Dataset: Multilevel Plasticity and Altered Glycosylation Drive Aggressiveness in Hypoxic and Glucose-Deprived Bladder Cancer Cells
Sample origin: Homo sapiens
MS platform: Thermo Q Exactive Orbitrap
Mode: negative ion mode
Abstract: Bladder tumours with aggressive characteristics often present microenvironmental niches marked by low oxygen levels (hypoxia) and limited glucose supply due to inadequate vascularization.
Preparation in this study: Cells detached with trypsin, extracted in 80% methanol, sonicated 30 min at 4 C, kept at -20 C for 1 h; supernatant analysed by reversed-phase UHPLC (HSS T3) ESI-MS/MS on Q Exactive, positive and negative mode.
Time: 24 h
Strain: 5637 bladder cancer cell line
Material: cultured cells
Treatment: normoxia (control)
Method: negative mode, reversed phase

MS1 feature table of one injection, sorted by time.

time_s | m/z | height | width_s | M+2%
442 | 286.9771 | 2.6e5 | 11 | -
442 | 285.1203 | 1.7e5 | 5 | -
442 | 315.2551 | 1.6e5 | 7 | -
442 | 187.8522 | 1.1e5 | 132 | -
442 | 173.8311 | 5.9e4 | 52 | -
442 | 167.9367 | 5.3e4 | 30 | -
442 | 370.9923 | 5.2e4 | 15 | -
443 | 229.1449 | 6.2e5 | 7 | -
443 | 564.3328 | 4.2e5 | 9 | -
443 | 317.0701 | 3.8e5 | 7 | -
443 | 316.0732 | 1.7e5 | 5 | -
443 | 318.0880 | 1.5e5 | 5 | -
443 | 324.0317 | 1.5e5 | 5 | -
443 | 314.0784 | 1.5e5 | 5 | -
443 | 431.0564 | 1.5e5 | 8 | -
443 | 447.0284 | 1.4e5 | 5 | -
443 | 291.0692 | 1.2e5 | 5 | -
443 | 315.0761 | 1.1e5 | 7 | -
443 | 279.1610 | 1.1e5 | 8 | -
443 | 369.0855 | 1.1e5 | 5 | -
443 | 297.0128 | 1.1e5 | 5 | -
443 | 237.1172 | 9.7e4 | 7 | -
443 | 334.0606 | 9.6e4 | 5 | -
443 | 351.0509 | 9.3e4 | 5 | -
443 | 788.5487 | 8.1e4 | 192 | -
444 | 588.3330 | 4.6e5 | 7 | -
444 | 535.3539 | 8.3e4 | 7 | -
444 | 113.0235 | 6.5e4 | 15 | -
446 | 164.8739 | 7.6e4 | 113 | -
446 | 122.0320 | 5.6e4 | 152 | -
447 | 510.3219 | 2.4e5 | 9 | -
447 | 187.8492 | 6.6e4 | 16 | -
448 | 174.9481 | 1.3e5 | 42 | -
448 | 187.8540 | 1.2e5 | 28 | -
448 | 187.8424 | 1.2e5 | 123 | -
448 | 311.2240 | 1.1e5 | 5 | -
448 | 174.9494 | 1.0e5 | 15 | -
448 | 187.8721 | 9.3e4 | 25 | -
448 | 189.8491 | 6.8e4 | 142 | -
450 | 464.2797 | 1.1e5 | 5 | -
450 | 171.8340 | 6.5e4 | 37 | -
450 | 108.0194 | 5.4e4 | 13 | -
451 | 452.2800 | 2.1e5 | 7 | -
451 | 182.9853 | 1.3e5 | 8 | -
451 | 221.0821 | 5.8e4 | 25 | -
451 | 182.9752 | 5.5e4 | 11 | -
451 | 311.8586 | 5.3e4 | 30 | -
451 | 175.0175 | 5.2e4 | 42 | -
451 | 160.8304 | 5.0e4 | 12 | -
451 | 215.8692 | 4.8e4 | 8 | -
451 | 744.5522 | 4.8e4 | 9 | -
451 | 248.8879 | 4.2e4 | 7 | -
452 | 309.8613 | 1.5e5 | 91 | -
452 | 387.8781 | 6.6e4 | 53 | -
452 | 353.8956 | 6.4e4 | 41 | -
452 | 310.9032 | 4.9e4 | 20 | -
452 | 405.8653 | 4.7e4 | 17 | -
454 | 552.3326 | 2.3e5 | 9 | -
454 | 174.9636 | 9.8e4 | 28 | -
454 | 454.8226 | 5.5e4 | 18 | -
454 | 182.9967 | 5.5e4 | 11 | -
454 | 173.8854 | 4.6e4 | 16 | -
455 | 557.3228 | 2.1e5 | 7 | -
455 | 176.9616 | 1.6e5 | 12 | -
455 | 530.3036 | 1.4e5 | 7 | -
455 | 296.8836 | 9.5e4 | 98 | -
455 | 670.2909 | 8.9e4 | 5 | -
455 | 183.0042 | 7.8e4 | 98 | -
455 | 146.9711 | 5.5e4 | 13 | -
455 | 146.9555 | 5.4e4 | 16 | -
455 | 130.9652 | 5.0e4 | 25 | -
455 | 161.9479 | 4.8e4 | 16 | -
456 | 222.8506 | 1.5e5 | 161 | -
456 | 688.4951 | 6.5e4 | 127 | -
456 | 295.8986 | 4.6e4 | 16 | -
457 | 245.9848 | 4.8e5 | 111 | -
457 | 526.2957 | 4.3e5 | 7 | -
457 | 323.2238 | 2.3e5 | 8 | -
457 | 174.8287 | 2.0e5 | 128 | -
457 | 191.8622 | 5.8e4 | 12 | -
457 | 146.9709 | 5.4e4 | 13 | -
457 | 263.8776 | 5.1e4 | 12 | -
459 | 172.8297 | 4.7e5 | 136 | -
459 | 199.8496 | 4.5e5 | 213 | -
459 | 452.3154 | 1.4e5 | 11 | -
459 | 165.9395 | 1.0e5 | 209 | -
459 | 311.8771 | 9.0e4 | 117 | -
459 | 191.8428 | 6.5e4 | 76 | -
459 | 356.9255 | 5.9e4 | 40 | -
459 | 320.9031 | 5.8e4 | 36 | -
459 | 280.9058 | 5.4e4 | 17 | -
460 | 168.8359 | 6.2e5 | 149 | -
460 | 185.8452 | 6.0e5 | 110 | -
460 | 749.5820 | 3.2e5 | 156 | -
460 | 180.8400 | 2.5e5 | 176 | -
460 | 152.9025 | 2.4e5 | 235 | -
460 | 614.3486 | 2.0e5 | 5 | -
460 | 138.8595 | 1.2e5 | 232 | -
460 | 246.8870 | 1.2e5 | 192 | -
460 | 242.9082 | 5.8e4 | 11 | -
461 | 174.9494 | 9.9e4 | 20 | -
461 | 235.9729 | 7.1e4 | 175 | -
461 | 274.9101 | 6.1e4 | 57 | -
461 | 213.1498 | 4.3e4 | 9 | -
463 | 263.1661 | 1.3e5 | 5 | -
463 | 193.8394 | 8.2e4 | 79 | -
463 | 293.2133 | 4.9e4 | 5 | -
463 | 190.9352 | 4.5e4 | 15 | -
463 | 173.9571 | 4.4e4 | 8 | -
464 | 241.1814 | 1.4e5 | 8 | -
464 | 338.9199 | 1.3e5 | 118 | -
464 | 103.0391 | 5.3e4 | 179 | -
464 | 117.0189 | 5.0e4 | 25 | -
464 | 451.8634 | 4.9e4 | 8 | -
465 | 265.8518 | 1.1e5 | 173 | -
465 | 740.5273 | 7.7e4 | 99 | -
465 | 181.8528 | 6.3e4 | 56 | -
465 | 353.8710 | 5.6e4 | 16 | -
465 | 154.8999 | 5.1e4 | 30 | -
467 | 748.5717 | 4.6e5 | 189 | -
467 | 166.8328 | 2.1e5 | 124 | -
467 | 502.2956 | 1.9e5 | 7 | -
467 | 715.5142 | 7.7e4 | 76 | -
467 | 182.9967 | 6.1e4 | 12 | -
467 | 192.9287 | 5.6e4 | 110 | -
467 | 146.9703 | 5.3e4 | 101 | -
467 | 231.0353 | 4.8e4 | 54 | -
468 | 94.9797 | 5.6e4 | 24 | -
468 | 171.0196 | 5.5e4 | 8 | -
469 | 178.8399 | 2.0e5 | 158 | -
469 | 686.2646 | 9.3e4 | 5 | -
469 | 128.0346 | 5.7e4 | 168 | -
469 | 112.9982 | 5.6e4 | 17 | -
469 | 193.9594 | 5.4e4 | 24 | -
471 | 530.3037 | 5.6e5 | 8 | 32
471 | 178.8429 | 3.5e5 | 176 | -
471 | 670.2912 | 2.9e5 | 7 | -
471 | 608.3206 | 2.0e5 | 8 | -
471 | 590.3485 | 1.7e5 | 8 | -
471 | 480.3113 | 1.5e5 | 7 | -
471 | 654.3132 | 9.9e4 | 5 | -
471 | 240.8558 | 7.3e4 | 73 | -
471 | 227.9739 | 5.8e4 | 15 | -
471 | 113.0235 | 5.0e4 | 23 | -
471 | 208.9536 | 4.4e4 | 16 | -
471 | 180.8618 | 4.4e4 | 5 | -
472 | 158.8462 | 4.4e5 | 97 | -
472 | 163.8390 | 1.9e5 | 99 | -
472 | 714.5109 | 1.5e5 | 136 | -
472 | 122.9748 | 5.3e4 | 12 | -
472 | 392.9351 | 5.2e4 | 8 | -
472 | 136.0257 | 4.1e4 | 8 | -
473 | 255.1972 | 9.5e4 | 64 | -
473 | 187.8540 | 9.5e4 | 19 | -
473 | 746.5161 | 8.9e4 | 143 | -
473 | 182.9816 | 8.8e4 | 20 | -
473 | 315.1137 | 8.6e4 | 5 | -
473 | 144.1104 | 5.8e4 | 168 | -
473 | 226.9976 | 4.1e4 | 15 | -
475 | 722.5171 | 2.4e5 | 116 | -
475 | 257.2129 | 7.5e4 | 27 | -
475 | 764.5256 | 6.4e4 | 87 | -
475 | 160.8486 | 4.7e4 | 23 | -
475 | 101.0598 | 4.7e4 | 11 | -
475 | 263.8776 | 4.5e4 | 12 | -
475 | 162.8458 | 4.5e4 | 30 | -
476 | 176.8430 | 4.6e5 | 185 | -
476 | 159.8690 | 2.3e5 | 97 | -
476 | 171.8707 | 1.3e5 | 123 | -
476 | 180.9233 | 1.1e5 | 116 | -
476 | 221.8427 | 1.1e5 | 111 | -
476 | 167.9366 | 4.5e4 | 12 | -
477 | 583.3385 | 3.0e5 | 7 | -
477 | 556.3192 | 2.2e5 | 8 | -
477 | 315.8344 | 1.1e5 | 111 | -
477 | 696.3070 | 1.1e5 | 5 | -
477 | 634.3359 | 8.1e4 | 5 | -
477 | 747.5213 | 4.5e4 | 9 | -
477 | 146.0240 | 4.3e4 | 13 | -
477 | 161.9478 | 4.2e4 | 15 | -
477 | 84.9501 | 4.1e4 | 11 | -
479 | 295.2287 | 3.5e5 | 7 | -
480 | 388.1567 | 1.7e5 | 7 | -
480 | 422.8853 | 4.6e4 | 15 | -
480 | 387.8780 | 4.5e4 | 13 | -
481 | 750.5857 | 1.3e5 | 129 | -
481 | 127.8805 | 1.0e5 | 134 | -
481 | 204.9667 | 4.9e4 | 11 | -
481 | 749.5310 | 4.9e4 | 85 | -
481 | 79.9562 | 4.1e4 | 24 | -
483 | 478.3314 | 2.5e5 | 17 | -
483 | 182.9214 | 7.5e4 | 130 | -
483 | 317.8314 | 6.9e4 | 90 | -
483 | 160.9822 | 4.1e4 | 20 | -
484 | 243.1607 | 3.2e5 | 7 | -
484 | 161.8419 | 2.7e5 | 100 | -
484 | 221.1549 | 1.9e5 | 5 | -
484 | 215.8690 | 5.4e4 | 45 | -
484 | 171.0196 | 4.1e4 | 15 | -
485 | 269.2131 | 5.3e5 | 20 | -
